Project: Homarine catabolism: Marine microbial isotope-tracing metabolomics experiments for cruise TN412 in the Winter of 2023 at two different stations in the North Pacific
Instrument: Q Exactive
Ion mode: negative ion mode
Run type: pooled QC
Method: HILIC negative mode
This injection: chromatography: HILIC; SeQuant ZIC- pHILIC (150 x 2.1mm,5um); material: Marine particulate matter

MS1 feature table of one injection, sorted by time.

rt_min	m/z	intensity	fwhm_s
11.28	464.987	3.5e4	8
11.28	130.924	3.3e4	29
11.28	299.986	3.2e4	6
11.28	488.493	2.5e4	10
11.28	99.969	2.5e4	34
11.28	836.010	2.4e4	12
11.28	409.987	2.4e4	15
11.28	110.916	2.4e4	8
11.28	327.486	2.3e4	20
11.28	332.479	2.2e4	10
11.28	252.974	2.0e4	9
11.28	358.980	2.0e4	10
11.28	498.991	1.9e4	14
11.28	411.984	1.9e4	8
11.28	499.657	1.9e4	20
11.28	408.988	1.6e4	10
11.28	497.660	1.5e4	13
11.28	659.333	1.5e4	8
11.30	117.018	1.4e5	18
11.30	197.973	1.4e5	14
11.30	144.969	1.1e5	12
11.30	123.948	7.8e4	13
11.30	301.983	6.8e4	12
11.30	125.945	6.8e4	17
11.30	108.919	6.1e4	12
11.30	329.483	5.4e4	11
11.30	303.980	5.1e4	11
11.30	328.485	4.8e4	11
11.30	355.985	4.8e4	8
11.30	208.902	4.4e4	24
11.30	354.986	4.2e4	9
11.30	91.966	3.8e4	10
11.30	246.982	3.8e4	11
11.30	460.993	2.8e4	11
11.30	196.801	2.7e4	14
11.30	596.497	2.7e4	8
11.30	695.334	2.7e4	18
11.30	226.869	2.6e4	27
11.30	127.942	2.3e4	15
11.30	305.977	2.2e4	11
11.30	838.673	2.2e4	14
11.30	357.982	1.9e4	6
11.30	435.490	1.7e4	6
11.30	194.988	1.5e4	12
11.30	384.484	1.4e4	7
11.30	606.330	1.2e4	5
11.30	96.986	9.1e3	8
11.31	179.056	6.6e4	12
11.31	330.482	5.3e4	14
11.31	194.804	3.6e4	15
11.31	236.114	3.4e4	10
11.31	199.970	3.3e4	13
11.31	148.891	2.6e4	30
11.31	103.003	2.6e4	12
11.31	228.866	2.5e4	29
11.31	515.994	2.2e4	12
11.31	144.991	2.1e4	20
11.31	172.925	2.1e4	5
11.31	696.665	2.0e4	11
11.31	191.019	1.6e4	4
11.31	436.488	1.5e4	5
11.31	230.863	1.1e4	8
11.31	89.006	1.1e4	8
11.33	63.991	5.7e4	16
11.33	62.984	3.8e4	20
11.33	131.034	3.2e4	24
11.33	61.978	1.6e4	14
11.33	287.880	1.6e4	14
11.34	112.998	5.8e4	27
11.34	288.104	1.4e4	11
11.34	130.992	9.6e3	6
11.36	172.007	2.9e4	28
11.36	130.050	2.8e4	19
11.36	186.003	2.0e4	7
11.36	192.806	1.7e4	15
11.39	102.019	2.1e4	17
11.39	345.131	2.1e4	6
11.41	148.863	2.3e5	4
11.41	108.901	1.8e5	5
11.41	118.050	1.5e5	4
11.41	110.898	1.5e5	5
11.41	128.998	1.4e5	4
11.41	406.903	1.3e5	4
11.41	152.883	1.1e5	5
11.41	150.886	1.0e5	5
11.41	174.077	9.3e4	4
11.41	132.867	9.0e4	9
11.41	330.919	7.6e4	4
11.41	169.098	7.1e4	6
11.41	179.093	6.6e4	5
11.41	164.839	5.8e4	3
11.41	195.810	3.9e4	8
11.41	377.086	3.9e4	5
11.41	143.034	2.6e4	10
11.41	110.933	2.3e4	5
11.42	78.918	2.3e5	17
11.42	210.932	2.1e5	5
11.42	155.910	1.6e5	4
11.42	126.903	1.4e5	4
11.42	128.900	1.2e5	4
